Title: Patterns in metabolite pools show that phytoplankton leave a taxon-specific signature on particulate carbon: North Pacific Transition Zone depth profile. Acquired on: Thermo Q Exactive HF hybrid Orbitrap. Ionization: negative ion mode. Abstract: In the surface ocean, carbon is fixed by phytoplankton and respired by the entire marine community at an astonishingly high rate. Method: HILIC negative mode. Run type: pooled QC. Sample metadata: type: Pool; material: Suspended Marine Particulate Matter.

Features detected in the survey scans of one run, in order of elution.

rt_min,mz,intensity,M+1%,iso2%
0.39,173.045,1.1e5,-,-
0.44,421.169,1.3e5,-,-
0.44,138.019,1.2e5,-,-
0.46,61.003,2.9e5,-,-
0.46,157.015,2.4e5,-,-
0.46,213.073,1.5e5,-,-
0.46,160.911,1.2e5,-,-
0.46,120.056,1.0e5,-,-
0.49,115.003,1.1e5,-,-
0.49,96.976,1.0e5,-,-
0.49,127.039,8.8e4,-,-
0.50,227.576,2.0e5,-,-
0.50,95.979,1.5e5,-,-
0.50,87.019,7.7e4,-,-
0.52,61.998,1.7e5,-,-
0.52,214.081,8.9e4,-,-
0.52,118.903,8.5e4,-,-
0.53,82.029,1.2e5,-,-
0.55,61.008,1.8e5,-,-
0.56,60.974,2.1e5,-,-
0.56,143.034,1.9e5,-,-
0.56,281.249,1.4e5,-,-
0.58,60.957,3.2e5,-,-
0.58,117.091,1.2e5,-,-
0.58,82.960,6.9e4,-,-
0.59,268.072,1.1e5,-,-
0.59,110.024,7.3e4,-,-
0.61,115.003,7.0e4,-,-
0.62,125.899,1.8e5,-,-
0.62,249.971,1.7e5,-,-
0.67,61.009,1.6e5,-,-
0.67,71.013,1.1e5,-,-
0.67,143.071,9.8e4,-,-
0.69,132.056,4.1e5,-,-
0.69,91.029,3.6e5,-,-
0.69,82.029,1.9e5,-,-
0.69,171.066,1.9e5,-,-
0.69,110.035,1.5e5,-,-
0.69,91.039,1.2e5,-,-
0.70,214.833,1.2e5,-,-
0.70,118.903,1.2e5,-,-
0.73,300.980,2.5e5,-,-
0.73,421.169,1.4e5,-,-
0.75,105.935,8.8e4,-,-
0.76,227.568,2.0e5,-,-
0.79,99.044,9.3e4,-,-
0.81,96.976,1.1e5,-,-
0.82,102.055,1.4e5,-,-
0.82,120.056,1.3e5,-,-
0.82,268.072,9.7e4,-,-
0.84,61.009,2.0e5,-,-
0.85,154.087,1.4e5,-,-
0.87,60.974,2.1e5,-,-
0.87,61.009,1.4e5,-,-
0.88,246.058,8.2e4,-,-
0.91,158.008,1.4e5,-,-
0.91,250.037,1.0e5,-,-
0.93,203.869,3.0e5,-,-
0.93,227.563,1.9e5,-,-
0.96,173.045,9.6e4,-,-
0.97,110.024,1.2e5,-,-
0.99,61.010,1.8e5,-,-
1.02,100.039,2.2e5,-,-
1.02,80.916,1.5e5,-,-
1.04,212.835,1.1e5,-,-
1.05,130.930,1.2e5,-,-
1.05,91.039,1.0e5,-,-
1.05,210.059,8.7e4,-,-
1.07,91.029,3.6e5,-,-
1.07,124.051,2.7e5,-,-
1.07,61.998,2.0e5,-,-
1.07,81.045,2.0e5,-,-
1.07,110.035,2.0e5,-,-
1.08,167.054,1.3e5,-,-
1.14,99.044,1.1e5,-,-
1.14,101.023,1.0e5,-,-
1.16,60.957,3.4e5,-,-
1.17,421.170,1.2e5,-,-
1.19,61.027,3.4e5,-,-
1.19,115.939,7.7e4,-,-
1.20,336.328,1.3e5,-,-
1.23,227.555,2.2e5,-,-
1.23,79.956,1.4e5,-,-
1.23,138.019,1.3e5,-,-
1.23,346.872,1.0e5,-,-
1.25,72.992,1.9e5,-,-
1.26,325.185,1.3e5,-,-
1.28,130.930,1.2e5,-,-
1.30,60.957,3.5e5,-,-
1.30,377.143,3.4e5,-,-
1.31,281.249,1.4e5,-,-
1.33,134.894,1.1e5,-,-
1.33,91.039,7.8e4,-,-
1.34,206.047,1.9e5,-,-
1.36,120.056,1.3e5,-,-
1.37,256.237,3.1e5,-,-
1.37,426.839,2.0e5,-,-
1.39,146.024,8.9e4,-,-
1.39,338.910,7.0e4,-,-
1.40,167.053,1.3e5,-,-
